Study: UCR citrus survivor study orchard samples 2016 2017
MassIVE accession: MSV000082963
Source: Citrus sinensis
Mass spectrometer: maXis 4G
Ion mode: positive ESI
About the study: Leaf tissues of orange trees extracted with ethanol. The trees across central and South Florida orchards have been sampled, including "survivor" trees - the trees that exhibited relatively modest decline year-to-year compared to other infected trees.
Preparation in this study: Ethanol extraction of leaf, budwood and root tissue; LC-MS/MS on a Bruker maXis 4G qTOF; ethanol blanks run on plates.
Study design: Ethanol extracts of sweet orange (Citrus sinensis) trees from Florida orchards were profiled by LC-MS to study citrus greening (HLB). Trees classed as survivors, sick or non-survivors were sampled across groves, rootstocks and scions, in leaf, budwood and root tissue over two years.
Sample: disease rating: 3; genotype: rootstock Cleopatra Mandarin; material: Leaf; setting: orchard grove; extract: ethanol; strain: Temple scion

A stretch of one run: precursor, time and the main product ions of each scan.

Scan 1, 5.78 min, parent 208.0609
# m/z, abundance
84.9581, 2489
132.0115, 1073
138.9533, 1202
143.9983, 1846
158.0255, 1503
170.9934, 1159
174.9813, 1974
176.0425, 1073
183.0795, 1116
185.0453, 9999
185.0835, 1545
185.9657, 1073
194.0493, 3776
197.0118, 1073
198.0578, 1803
199.0509, 1288
206.0577, 3261
208.0590, 2274

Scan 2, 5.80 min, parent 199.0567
# m/z, abundance
81.0759, 1045
99.1105, 1045
144.0591, 835
156.9725, 1612
158.9484, 1105
163.0305, 865
174.9760, 8505
176.0103, 1850
176.9838, 1821
177.1499, 1015
181.9889, 895
183.0411, 1075
185.0447, 9999
186.1485, 955
192.9778, 2447
194.0515, 5165
197.0466, 1522
199.0571, 955

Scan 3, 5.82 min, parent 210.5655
# m/z, abundance
84.9517, 1457
105.0137, 1578
136.0177, 1660
143.9990, 1821
153.0695, 1781
157.0872, 1174
160.0320, 1295
171.0793, 2186
176.0384, 2873
176.9565, 1417
181.8302, 1538
185.0449, 8500
186.9583, 1417
188.2187, 1214
194.0508, 9999
197.0551, 9189
199.0516, 2348
208.0641, 9555

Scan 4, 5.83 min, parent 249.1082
# m/z, abundance
161.0571, 1111
166.0831, 833
170.9882, 793
184.9667, 952
213.9535, 952
214.9082, 436
224.9510, 714
226.0117, 1349
226.0570, 1587
231.0575, 1904
234.0442, 1111
249.1069, 9999

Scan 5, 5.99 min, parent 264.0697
# m/z, abundance
125.9888, 1898
185.0005, 3037
195.0981, 2785
198.9567, 2279
211.0753, 1772
217.0252, 9999
226.0293, 7782
228.9610, 2152
234.0446, 3354
234.0862, 1772
235.0328, 5825
244.0368, 2531
245.0628, 2785
246.3104, 2088
250.0529, 3354
250.1743, 2152
253.0601, 6899
262.0652, 2341

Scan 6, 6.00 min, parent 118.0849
# m/z, abundance
103.0235, 1255
118.0871, 9999

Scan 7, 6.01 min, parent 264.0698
# m/z, abundance
149.0379, 3808
159.9451, 5000
187.7907, 4047
193.0091, 3571
211.0130, 6308
217.0488, 3691
223.8199, 3808
226.0237, 9643
234.0429, 5712
235.0390, 8568
237.0721, 3808
241.0549, 5712
244.0316, 6904
245.0495, 9999
246.0193, 3808
247.7400, 3928
250.0602, 7856
253.0743, 5595

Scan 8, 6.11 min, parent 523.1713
# m/z, abundance
145.0228, 204
265.0817, 9999
266.0853, 1454
281.0754, 2212
282.0808, 446
288.0788, 275
297.0879, 202
299.0848, 607

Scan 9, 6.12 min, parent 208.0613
# m/z, abundance
84.9583, 906
131.9715, 693
148.0412, 987
157.0658, 560
166.9829, 1067
167.0367, 1306
176.0410, 9999
177.0360, 613
184.9610, 666
185.0216, 1120
185.0464, 7065
187.0281, 1280
189.8673, 666
194.0504, 2881
197.0525, 746
199.0589, 1706
204.9781, 640
208.0614, 2026

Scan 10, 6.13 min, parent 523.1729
# m/z, abundance
165.1344, 452
177.0529, 606
220.0636, 392
259.1053, 856
260.0997, 499
262.0966, 559
265.0793, 9999
266.0877, 1570
267.1158, 404
272.0526, 404
275.2458, 428
281.0769, 2937
288.1731, 392
299.0856, 832
324.1339, 416
339.1887, 440
481.2912, 404
521.3096, 487

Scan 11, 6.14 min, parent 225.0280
# m/z, abundance
105.0342, 1116
118.0251, 1394
137.1338, 1195
141.0134, 6371
158.9490, 1116
167.1056, 1155
176.9747, 1155
195.9858, 1155
202.0108, 6093
202.1551, 1315
202.2440, 1155
203.0113, 3825
210.1259, 1673
211.0152, 9999
212.0142, 1514
214.9205, 1554
219.7543, 1315
225.0292, 1593

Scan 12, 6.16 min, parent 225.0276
# m/z, abundance
74.9325, 762
126.0118, 1269
141.0145, 9999
142.0145, 990
146.0215, 762
154.0027, 1142
167.0883, 787
184.0004, 1625
193.0033, 1396
202.0130, 7968
203.0131, 990
206.8017, 812
211.0148, 8022
212.0113, 1853
213.0163, 1091
214.0212, 2817
215.0105, 736
223.0178, 736

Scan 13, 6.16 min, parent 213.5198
# m/z, abundance
84.9589, 818
99.9842, 597
113.9637, 553
124.9759, 840
125.9827, 1881
128.0033, 663
137.0235, 663
138.0319, 708
141.0137, 9999
143.9948, 553
145.1864, 796
162.0044, 619
170.0366, 752
183.8665, 752
185.0250, 929
202.0063, 2544
211.0170, 7919
211.9453, 597

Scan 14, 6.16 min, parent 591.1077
# m/z, abundance
149.0309, 465
169.0269, 372
218.1149, 395
281.0827, 651
283.0962, 465
299.0839, 686
333.0193, 9999
334.0208, 2127
335.0208, 2291
337.1013, 395
349.0249, 849
351.0283, 488
459.0651, 465
476.3565, 349
485.5374, 581
531.8386, 523
553.8819, 360
554.9169, 419

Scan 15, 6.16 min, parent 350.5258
# m/z, abundance
126.0074, 681
140.0296, 2651
141.0136, 2595
158.0426, 837
186.0190, 1021
195.0237, 9999
204.0323, 1092
213.9968, 2340
232.0065, 2397
250.0188, 2807
272.0263, 681
329.8711, 624
338.9875, 1433
339.0194, 6044
340.0124, 3261
345.1033, 624
348.0209, 7133
349.0204, 2680

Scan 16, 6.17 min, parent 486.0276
# m/z, abundance
140.0287, 3274
141.0105, 2323
158.0392, 1536
186.0186, 2364
195.0243, 9901
213.9960, 2667
232.0096, 4768
250.0197, 1596
259.0954, 1172
272.0174, 1838
339.0165, 9999
340.0166, 6908
348.0247, 4384
349.0158, 1799
368.8823, 1495
446.8614, 1011
484.3163, 1354
486.0293, 9115

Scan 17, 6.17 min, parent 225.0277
# m/z, abundance
141.0133, 3364
142.0153, 2221
145.0006, 889
146.0259, 1016
156.0090, 1111
201.9895, 2602
202.0115, 9999
202.2353, 1682
202.9867, 920
203.0064, 1111
205.0160, 1206
211.0155, 7016
212.0130, 4570
213.1114, 984
214.0228, 1650
218.0225, 1206
222.0021, 1555
225.0242, 1650

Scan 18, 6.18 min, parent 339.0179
# m/z, abundance
107.0823, 1111
133.0976, 695
140.0137, 861
141.0165, 750
195.0225, 1972
243.8614, 750
248.9936, 555
250.0223, 1000
273.9176, 917
297.1672, 639
306.0203, 972
314.0536, 1028
314.2119, 583
320.9997, 806
327.0121, 750
337.1045, 9999
337.2177, 583
339.0188, 2250

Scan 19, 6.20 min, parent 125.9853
# m/z, abundance
84.9586, 9999
125.9867, 611

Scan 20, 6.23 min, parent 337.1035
# m/z, abundance
159.1176, 139
177.1211, 157
195.9590, 127
217.1609, 166
235.1752, 130
294.9114, 148
295.1888, 154
306.9049, 160
308.8975, 411
312.9299, 236
313.9234, 163
314.9289, 139
327.9102, 266
330.9143, 224
335.0140, 166
335.2190, 305
335.2580, 1881
337.1029, 9999

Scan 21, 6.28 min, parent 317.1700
# m/z, abundance
83.0845, 399
96.0877, 413
109.0665, 355
109.0990, 325
149.0591, 2157
150.0588, 369
205.9220, 369
253.2142, 340
254.9172, 384
258.9025, 532
261.1595, 369
266.3015, 340
272.0026, 355
278.0809, 532
299.2549, 369
300.0530, 355
306.9023, 413
317.1722, 9999

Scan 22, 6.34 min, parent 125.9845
# m/z, abundance
84.9594, 9999
102.9706, 2173
120.9967, 936

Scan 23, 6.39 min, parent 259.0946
# m/z, abundance
103.0366, 414
121.1001, 506
135.1077, 445
159.0823, 445
173.9282, 475
177.0586, 506
205.0482, 1595
212.9182, 429
229.0462, 1626
231.0543, 813
234.9424, 2116
235.9432, 613
236.9416, 660
243.0653, 951
243.1139, 429
245.1080, 491
252.9446, 828
259.0931, 9999

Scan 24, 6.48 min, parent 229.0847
# m/z, abundance
100.0054, 347
156.1444, 399
159.0507, 758
175.0391, 938
187.0265, 399
193.9588, 463
196.0013, 399
201.0323, 360
201.0563, 309
201.9428, 360
202.0551, 334
204.9699, 360
213.0497, 1324
214.0609, 848
219.0676, 360
222.9341, 347
223.9562, 540
229.0826, 9999

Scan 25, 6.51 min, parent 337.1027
# m/z, abundance
212.9193, 1120
220.9315, 862
245.0773, 905
251.9220, 1120
258.0395, 1422
265.1275, 1293
269.9159, 991
275.1307, 948
277.2083, 948
294.9063, 1767
309.9106, 1034
312.9240, 948
315.8880, 1120
319.2721, 948
320.0518, 948
330.9973, 905
331.0541, 1120
337.1026, 9999

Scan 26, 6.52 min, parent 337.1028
# m/z, abundance
171.1115, 7565
193.1237, 6217
226.9180, 6483
229.0944, 7565
248.9431, 6755
272.9224, 6217
284.1463, 7026
288.0531, 6217
288.8979, 9999
298.8796, 5673
300.8832, 7026
308.0987, 5673
309.8944, 8108
312.9246, 6483
314.9215, 6755
326.6837, 7836
326.9152, 8108
335.2746, 9727

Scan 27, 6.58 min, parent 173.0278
# m/z, abundance
104.0065, 830
122.0175, 788
130.9654, 871
132.0043, 1120
137.9668, 1411
145.1015, 747
149.0212, 1079
150.0133, 9999
150.9744, 1037
151.0048, 871
155.9766, 871
161.0329, 1618
168.0191, 1577
173.0301, 581

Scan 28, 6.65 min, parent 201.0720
# m/z, abundance
107.0508, 960
154.9754, 960
158.0643, 1059
159.0382, 762
160.0410, 1523
169.0468, 2119
171.1348, 1092
177.9822, 960
178.0575, 9999
178.1362, 1059
178.9731, 1556
181.0626, 1092
182.1710, 894
187.0601, 5961
190.0625, 1126
192.2334, 795
199.0667, 1027
201.0727, 2981

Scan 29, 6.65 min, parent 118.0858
# m/z, abundance
96.9915, 537
105.5491, 925
105.5793, 358
116.5029, 1134
116.5199, 687
118.0843, 9999

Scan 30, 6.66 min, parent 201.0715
# m/z, abundance
97.9682, 707
105.0666, 800
119.9460, 892
128.9498, 1415
133.9616, 769
140.0259, 984
147.1142, 646
149.0316, 707
156.0828, 984
156.1375, 984
160.0404, 707
168.0596, 1016
169.0473, 707
176.9772, 2800
178.0558, 9999
187.0640, 5507
194.9972, 984
201.0723, 3662

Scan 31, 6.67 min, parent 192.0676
# m/z, abundance
110.0540, 822
135.0488, 788
149.0671, 822
165.0467, 993
167.9610, 753
168.9419, 788
169.0501, 1061
169.2170, 1369
171.2018, 616
174.0921, 788
174.9733, 822
178.0556, 8149
179.0540, 719
187.0189, 753
187.0616, 9999
188.0583, 1267
189.0637, 1301
190.0664, 3562

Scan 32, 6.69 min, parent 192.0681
# m/z, abundance
80.9461, 1471
83.0606, 2059
119.0484, 1691
133.0414, 1544
152.0755, 1250
153.1104, 2206
169.0564, 2353
169.9593, 1471
173.0292, 2427
177.0356, 1617
178.0597, 9999
186.9570, 3015
187.0610, 2573
189.8031, 1985
189.8538, 809

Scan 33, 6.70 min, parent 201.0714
# m/z, abundance
129.9915, 4605
133.0264, 6581
157.9771, 3422
160.0411, 3948
168.9603, 3026
176.9770, 7370
177.9810, 3816
178.0948, 4605
184.1333, 3816
188.9993, 3422
189.8377, 4342
191.9727, 3159
192.0674, 9999
192.2110, 5131
194.9927, 7370
197.9925, 5131
199.0698, 3291
201.0705, 9083

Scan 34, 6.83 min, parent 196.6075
# m/z, abundance
74.9230, 693
139.0896, 1212
148.0215, 1904
156.9580, 1212
158.0018, 952
161.1041, 823
164.0629, 1732
167.0338, 1515
170.0401, 2208
174.9708, 9999
176.0094, 1732
179.1360, 736
180.9657, 1341
182.0456, 2077
184.1003, 823
185.1002, 2208
192.9878, 1559

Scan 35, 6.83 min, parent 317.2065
# m/z, abundance
105.0294, 632
149.0608, 4938
199.1127, 723
201.1305, 843
225.0359, 813
252.9437, 663
257.1554, 693
265.0017, 1024
269.9192, 663
272.0564, 783
277.0002, 663
285.9519, 964
289.1133, 632
297.2431, 663
299.1912, 753
301.8988, 663
315.1954, 2108
317.2072, 9999

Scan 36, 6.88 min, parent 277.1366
# m/z, abundance
93.0647, 151
109.0993, 189
113.0154, 173
131.0008, 690
135.1191, 200
136.0049, 151
147.0347, 162
149.0079, 536
153.0137, 162
156.0337, 2225
167.0198, 377
198.9568, 200
221.0299, 170
233.0325, 147
234.9501, 196
253.0061, 158
275.0433, 147
277.1369, 9999

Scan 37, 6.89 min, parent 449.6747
# m/z, abundance
130.0504, 3769
131.0531, 1256
230.0821, 829
245.0857, 802
246.0869, 749
250.9345, 856
258.0893, 989
264.1310, 775
271.9148, 722
273.1039, 1283
301.8283, 749
330.0826, 856
355.0019, 802
402.2557, 749
412.8341, 775
413.3286, 829
433.6682, 1283
449.6760, 9999

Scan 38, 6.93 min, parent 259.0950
# m/z, abundance
190.1049, 600
198.9285, 733
205.0496, 600
206.0496, 889
217.0509, 1800
225.0541, 666
229.0069, 622
229.0491, 1466
231.0959, 778
234.9422, 956
243.0618, 622
244.0705, 533
245.0767, 533
248.1376, 867
252.9487, 2066
254.9610, 578
256.1029, 644
259.0934, 9999

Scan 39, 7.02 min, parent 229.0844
# m/z, abundance
131.0446, 545
145.0985, 364
151.0703, 614
166.0530, 659
171.0474, 364
175.0335, 568
186.0642, 773
186.9565, 591
187.0407, 432
197.0556, 500
200.9484, 568
211.0707, 954
213.0555, 1023
214.0620, 432
214.9591, 500
219.0370, 1045
229.0830, 9999

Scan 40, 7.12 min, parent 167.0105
# m/z, abundance
84.9564, 2298
120.9823, 685
125.0798, 660
125.9854, 2885
140.0469, 636
142.9732, 709
143.9960, 9999
145.8405, 367
150.0892, 562
151.0864, 734
162.0075, 2152

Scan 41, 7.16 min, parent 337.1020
# m/z, abundance
230.9238, 1000
271.1092, 1250
272.9096, 1459
273.8576, 1000
280.1733, 1333
281.8877, 1333
294.8953, 1166
294.9164, 1042
298.0940, 917
305.0404, 1792
306.9774, 1042
308.8790, 1042
312.9271, 1792
318.9070, 1042
329.9056, 1125
329.9960, 1083
335.2205, 1125
337.1013, 9999

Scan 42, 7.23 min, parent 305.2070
# m/z, abundance
99.9876, 1203
109.0977, 859
128.8956, 756
141.1584, 825
192.0635, 721
197.2193, 1340
200.8992, 653
240.9290, 550
243.1721, 653
245.1440, 859
246.9429, 721
261.9220, 997
266.9462, 756
272.9192, 687
281.0573, 515
293.9181, 515
299.9051, 1065
305.2059, 9999

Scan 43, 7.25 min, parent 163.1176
# m/z, abundance
115.9625, 453
120.0561, 407
121.0894, 1018
135.0843, 1018
140.0337, 588
142.9809, 565
149.1001, 1628
149.1173, 1063
151.0629, 498
163.1156, 9999

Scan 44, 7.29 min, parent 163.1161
# m/z, abundance
92.0485, 631
106.0614, 344
116.0635, 535
117.0820, 707
121.0872, 363
131.0472, 420
141.0733, 554
148.9988, 631
149.0781, 688
149.1185, 1721
150.1191, 631
163.1152, 9999

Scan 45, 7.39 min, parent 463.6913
# m/z, abundance
84.0430, 1445
130.0459, 1671
131.0380, 1133
259.1053, 1133
277.1578, 963
296.1219, 991
297.8904, 935
308.9485, 1133
325.0251, 963
337.8754, 963
395.8989, 935
414.4345, 1529
416.1618, 1161
421.4969, 878
426.1611, 878
436.5150, 1077
459.2340, 1246
463.6910, 9999

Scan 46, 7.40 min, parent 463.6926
# m/z, abundance
84.0445, 1605
130.0510, 1972
156.0642, 736
238.1118, 619
252.0986, 752
253.0955, 719
259.1087, 752
273.1029, 986
335.2549, 1254
399.1687, 736
403.6631, 669
426.1750, 2959
428.8448, 752
429.8575, 769
444.9960, 736
455.1813, 1103
459.2176, 820
463.6905, 9999

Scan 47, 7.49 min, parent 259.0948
# m/z, abundance
111.0505, 736
159.0333, 509
203.8961, 547
205.0462, 641
213.0551, 509
217.0773, 547
221.9573, 622
227.0637, 509
229.0505, 1359
229.9370, 717
230.0583, 1056
234.9401, 1943
241.0839, 566
241.2023, 528
248.9396, 1132
252.9515, 1867
254.9277, 679
259.0929, 9999

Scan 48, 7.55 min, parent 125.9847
# m/z, abundance
84.9568, 9999
99.0470, 783
111.9952, 1338

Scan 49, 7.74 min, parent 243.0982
# m/z, abundance
117.0372, 1224
118.9197, 5632
119.0003, 1265
128.0088, 2978
136.9299, 4161
154.9392, 9999
172.9520, 5426
177.1279, 1306
189.0477, 1877
190.9108, 1550
190.9624, 9180
195.9472, 1592
195.9691, 2652
201.9456, 1265
210.0714, 1550
213.9756, 7181
236.9917, 1265
243.0944, 2938

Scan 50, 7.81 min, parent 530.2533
# m/z, abundance
131.0455, 1239
159.0426, 808
189.0545, 9999
190.0567, 1633
203.0691, 4577
255.1009, 1993
256.0990, 700
269.1169, 843
283.1364, 2568
284.1423, 969
309.1436, 1149
349.1731, 826
363.1295, 682
377.1049, 1203
485.1985, 8222
486.1825, 1167
486.2100, 1651
530.2518, 1185

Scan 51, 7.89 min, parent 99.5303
# m/z, abundance
88.0021, 9999
90.9451, 4055
97.0077, 5405

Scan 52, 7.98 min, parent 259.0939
# m/z, abundance
122.0658, 611
176.0739, 685
189.0484, 685
192.9802, 685
203.0171, 611
205.0540, 929
213.0448, 880
217.0471, 636
222.9478, 685
227.0654, 856
229.0442, 978
230.0527, 807
231.1015, 587
236.9394, 1394
247.7772, 709
252.9422, 1369
254.9572, 636
259.0928, 9999

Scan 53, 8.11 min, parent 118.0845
# m/z, abundance
102.0136, 536
115.0002, 660
118.0851, 9999

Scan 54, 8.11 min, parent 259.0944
# m/z, abundance
130.0170, 797
155.1865, 1063
171.0792, 628
182.0505, 580
192.9396, 580
193.0581, 942
194.9248, 821
205.0469, 1087
216.9212, 676
230.0662, 580
234.9349, 2077
236.9522, 1498
240.9326, 628
248.9400, 1377
252.9524, 2610
253.9538, 555
254.9473, 942
259.0932, 9999

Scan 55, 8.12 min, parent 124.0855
# m/z, abundance
79.0502, 380
84.9599, 1492
100.0343, 936
101.9887, 1111
102.9546, 789
102.9697, 438
109.0339, 789
119.0358, 643
122.0232, 818
124.0849, 9999

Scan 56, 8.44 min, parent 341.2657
# m/z, abundance
103.0830, 644
227.0524, 467
252.9235, 578
278.9279, 711
282.9662, 511
296.7157, 600
296.9487, 622
303.9317, 578
310.9938, 555
311.8719, 622
311.8988, 555
312.9795, 778
321.9013, 489
324.8067, 578
329.8828, 2044
331.3766, 489
339.3387, 533
341.2650, 9999

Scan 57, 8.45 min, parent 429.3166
# m/z, abundance
124.9826, 807
230.9775, 807
288.9024, 864
309.3793, 835
329.3998, 2132
332.3817, 922
339.4061, 778
344.7874, 835
344.9094, 835
348.8922, 864
349.8730, 778
357.8595, 1009
380.8897, 807
382.1995, 951
390.3577, 893
396.8516, 864
420.8442, 2018
429.3196, 9999

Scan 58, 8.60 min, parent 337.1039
# m/z, abundance
159.1179, 1409
172.1184, 1033
290.9014, 2956
298.9428, 1455
308.9082, 1597
309.9036, 1737
310.8940, 1361
310.9195, 1737
311.8809, 1597
312.9238, 1127
326.9045, 1033
328.8578, 1174
330.3051, 1925
331.9193, 1174
332.4086, 1877
335.0359, 1361
335.2206, 1080
337.0995, 9999

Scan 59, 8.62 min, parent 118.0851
# m/z, abundance
117.0773, 670
117.9399, 804
117.9573, 1233
118.0848, 9999

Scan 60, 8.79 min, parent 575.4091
# m/z, abundance
99.9835, 406
191.1094, 317
314.3711, 330
335.8271, 317
345.3239, 317
380.3400, 330
380.8512, 342
398.8517, 697
405.2722, 418
419.8320, 469
430.3125, 393
446.2837, 330
446.8149, 342
504.7933, 342
535.2725, 2510
536.2831, 1052
572.3967, 355
575.4105, 9999

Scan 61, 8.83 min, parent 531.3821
# m/z, abundance
273.9071, 543
318.8723, 499
349.8844, 514
353.0694, 485
363.2271, 382
387.8496, 558
388.2860, 587
420.8258, 573
432.8127, 396
444.1292, 382
452.5495, 411
454.7223, 499
460.7988, 396
474.7849, 543
480.7864, 485
487.1053, 485
508.8177, 396
531.3837, 9999

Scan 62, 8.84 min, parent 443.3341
# m/z, abundance
128.9545, 581
231.1750, 756
243.8667, 543
304.9103, 601
334.8308, 562
337.8726, 485
349.0384, 640
358.8797, 485
364.8151, 581
364.8684, 504
376.8593, 678
378.6565, 659
378.8379, 504
387.8351, 485
394.8756, 659
403.1895, 2248
404.1927, 833
443.3305, 9999

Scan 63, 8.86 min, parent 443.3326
# m/z, abundance
145.0514, 551
276.9639, 374
284.1509, 433
290.8208, 374
308.3576, 374
346.3641, 492
373.3785, 551
377.8396, 590
381.9768, 394
386.2671, 846
387.3843, 453
398.8535, 433
401.3506, 610
403.1829, 4311
404.3344, 551
428.5255, 394
441.2479, 472
443.3312, 9999

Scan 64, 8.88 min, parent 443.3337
# m/z, abundance
133.0890, 573
154.9541, 637
226.9810, 616
339.1878, 637
342.8582, 679
366.8584, 658
368.9705, 679
383.6829, 701
395.3382, 679
403.1893, 1359
404.8648, 785
410.3560, 679
414.8431, 616
419.3373, 594
419.3958, 637
441.1252, 658
441.3042, 743
443.3353, 9999

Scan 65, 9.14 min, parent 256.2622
# m/z, abundance
84.9607, 404
125.0301, 551
156.1333, 515
161.0599, 386
198.9324, 368
214.1096, 386
217.0494, 349
221.1385, 680
230.9250, 386
232.9374, 533
233.9274, 404
235.9431, 368
239.1618, 680
239.1959, 423
251.9425, 368
252.9542, 551
253.9420, 974
256.2597, 9999

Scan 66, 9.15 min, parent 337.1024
# m/z, abundance
133.0434, 567
198.0120, 633
212.8808, 900
238.9157, 800
247.1652, 567
252.0439, 767
267.8869, 767
277.1686, 500
288.9391, 666
289.1838, 433
289.2456, 467
290.9024, 633
293.1186, 767
294.9207, 600
308.9082, 1400
311.9044, 800
318.1226, 767
337.1018, 9999

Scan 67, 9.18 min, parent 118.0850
# m/z, abundance
94.9412, 344
118.0845, 9999

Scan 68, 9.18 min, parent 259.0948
# m/z, abundance
99.1154, 610
117.9574, 640
159.0902, 610
183.0712, 756
185.0611, 610
189.0757, 785
190.0545, 727
193.0867, 843
200.9253, 698
203.0689, 640
216.9259, 727
217.0512, 930
227.0617, 640
234.9444, 1540
252.9501, 1889
253.9345, 843
254.9396, 1250
259.0926, 9999

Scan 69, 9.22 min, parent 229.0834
# m/z, abundance
152.0623, 738
159.0414, 426
163.9639, 568
169.0296, 852
175.0215, 682
185.0586, 654
187.0375, 1391
188.9538, 795
190.9820, 682
194.9123, 312
200.9461, 937
209.9524, 795
211.0756, 682
214.0634, 937
227.0610, 767
229.0815, 9999

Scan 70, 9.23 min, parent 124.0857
# m/z, abundance
82.0254, 339
84.9575, 1315
88.0204, 558
110.0371, 697
124.0841, 9999

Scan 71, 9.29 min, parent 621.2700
# m/z, abundance
245.9394, 626
269.9326, 369
421.8411, 369
433.1949, 458
447.2169, 346
460.9188, 402
463.2036, 469
473.2475, 458
474.2014, 637
479.3455, 424
490.7644, 369
520.2441, 503
521.2442, 536
547.2403, 1173
548.2347, 369
549.2388, 447
593.2693, 592
621.2692, 9999

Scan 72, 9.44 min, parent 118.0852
# m/z, abundance
76.9276, 1050
118.0845, 9999

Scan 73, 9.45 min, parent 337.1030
# m/z, abundance
80.9469, 586
181.0347, 586
210.9987, 1400
231.8985, 489
245.8734, 684
250.9315, 651
280.8401, 554
290.8933, 391
291.9834, 651
308.9043, 1009
312.9265, 1172
313.9253, 391
314.8710, 489
326.9073, 586
332.3610, 912
335.1426, 782
335.2187, 489
337.1028, 9999

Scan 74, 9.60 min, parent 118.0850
# m/z, abundance
117.9584, 1781
117.9748, 1514
118.0627, 1365
118.0868, 9999
